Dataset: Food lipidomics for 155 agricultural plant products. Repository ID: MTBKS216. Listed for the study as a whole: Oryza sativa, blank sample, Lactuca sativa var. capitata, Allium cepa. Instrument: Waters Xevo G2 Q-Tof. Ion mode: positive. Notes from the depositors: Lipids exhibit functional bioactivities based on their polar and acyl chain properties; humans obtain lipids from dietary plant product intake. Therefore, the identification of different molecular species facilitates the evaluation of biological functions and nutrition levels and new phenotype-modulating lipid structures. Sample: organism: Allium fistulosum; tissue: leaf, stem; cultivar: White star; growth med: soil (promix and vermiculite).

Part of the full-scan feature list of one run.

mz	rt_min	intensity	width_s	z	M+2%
892.5301	9.53	9.4e2	2	-	-
782.5762	9.53	3.5e2	3	-	-
688.5013	9.53	5.6e2	3	-	-
716.5126	9.53	3.4e2	2	-	-
907.6430	9.53	3.2e2	3	-	-
1040.9968	9.53	3.1e2	5	-	-
993.8258	9.53	3.0e2	2	-	-
1425.3951	9.53	2.9e2	4	1	-
190.9586	9.53	8.6e2	8	-	-
758.5731	9.53	7.7e2	2	-	-
167.0319	9.53	5.1e2	5	-	-
970.8641	9.53	4.7e2	4	-	-
147.9331	9.54	1.1e3	6	-	-
411.3979	9.54	5.8e2	3	-	-
918.8533	9.54	5.3e2	3	-	-
893.5553	9.55	4.3e2	3	-	-
717.5221	9.55	2.8e2	2	-	-
536.4350	9.55	9.9e2	8	-	-
998.8988	9.55	6.8e2	2	-	-
207.1554	9.55	5.1e2	2	-	-
1424.4028	9.55	3.8e2	4	-	-
873.5892	9.55	3.8e2	2	-	-
1008.8837	9.55	2.9e2	1	-	-
749.7694	9.56	8.7e2	5	1	-
932.8724	9.56	5.0e2	3	-	-
537.4483	9.56	3.3e2	3	-	-
932.8554	9.56	7.3e2	3	-	-
768.7449	9.56	4.9e2	2	-	-
780.5445	9.56	3.5e2	2	-	-
664.7036	9.56	3.3e2	1	-	-
716.5236	9.56	6.6e2	2	-	-
545.5033	9.56	6.2e2	1	-	-
982.8722	9.56	5.0e2	3	-	-
198.1583	9.56	3.0e2	2	-	-
279.1555	9.56	2.9e2	3	-	-
971.8865	9.57	5.3e2	2	-	-
712.4943	9.57	4.9e2	1	-	-
338.3401	9.57	4.1e2	1	-	-
170.1249	9.57	1.1e3	4	-	-
872.5660	9.57	8.1e2	1	-	-
688.4736	9.57	6.2e2	2	-	-
758.5638	9.57	4.8e2	2	-	-
664.6817	9.57	4.6e2	2	-	-
118.0878	9.57	3.6e2	2	-	-
997.8995	9.58	1.2e3	4	-	-
969.8562	9.58	5.7e2	2	-	-
959.8635	9.58	5.4e2	3	-	-
872.6024	9.58	4.3e2	3	-	-
688.4869	9.58	4.1e2	2	-	-
984.8984	9.58	2.9e2	3	-	-
1426.3843	9.58	4.2e2	1	-	-
111.0929	9.58	3.7e2	3	-	-
147.9313	9.59	1.2e3	6	-	-
894.5491	9.59	4.9e2	3	1	-
818.7780	9.59	3.6e2	2	-	-
1047.9175	9.59	9.0e2	6	-	-
690.5053	9.59	8.4e2	7	-	-
1095.7629	9.59	4.8e2	5	-	-
338.3450	9.59	4.5e2	3	-	-
386.3914	9.59	4.3e2	2	-	-
696.6699	9.60	1.3e3	3	1	-
999.9121	9.60	5.1e2	2	1	-
338.3528	9.60	4.0e2	3	-	-
969.8837	9.60	3.7e2	1	1	-
985.8845	9.60	3.0e2	3	-	-
708.6728	9.60	6.6e2	5	-	-
961.8323	9.60	6.4e2	2	-	-
129.1016	9.60	4.4e2	3	-	-
241.2011	9.60	4.0e2	2	-	-
945.6651	9.60	5.3e2	2	-	-
982.8953	9.60	4.4e2	4	-	-
871.5724	9.61	1.5e3	4	1	-
1008.9013	9.61	1.3e3	6	-	-
972.8641	9.61	3.2e2	2	-	-
1008.9154	9.61	1.4e3	2	-	-
1047.9303	9.61	9.9e2	2	-	-
756.5428	9.61	6.0e2	2	-	-
1097.7763	9.61	6.0e2	2	-	-
947.6918	9.61	3.5e2	2	-	-
129.1048	9.61	3.2e2	3	-	-
949.9012	9.62	5.4e2	5	-	-
1049.9281	9.62	4.2e2	3	-	-
782.5827	9.62	3.8e2	2	-	-
919.8484	9.62	3.6e2	6	-	-
147.9276	9.62	6.2e2	1	-	-
715.5059	9.62	3.9e2	3	-	-
207.1639	9.62	3.8e2	1	-	-
860.8254	9.63	6.3e2	1	-	-
894.5605	9.63	6.3e2	3	1	-
900.8253	9.63	5.6e2	1	-	-
716.5050	9.63	3.9e2	4	-	-
199.1719	9.63	3.4e2	10	-	-
950.8769	9.63	2.9e2	1	-	-
880.8220	9.63	4.6e2	3	-	-
716.5204	9.63	4.3e2	3	-	-
766.7425	9.63	4.4e2	7	-	-
392.2940	9.63	4.1e2	3	-	-
1061.8990	9.65	1.3e3	3	-	-
898.8271	9.65	5.0e2	3	-	-
897.8230	9.65	4.9e2	4	-	-
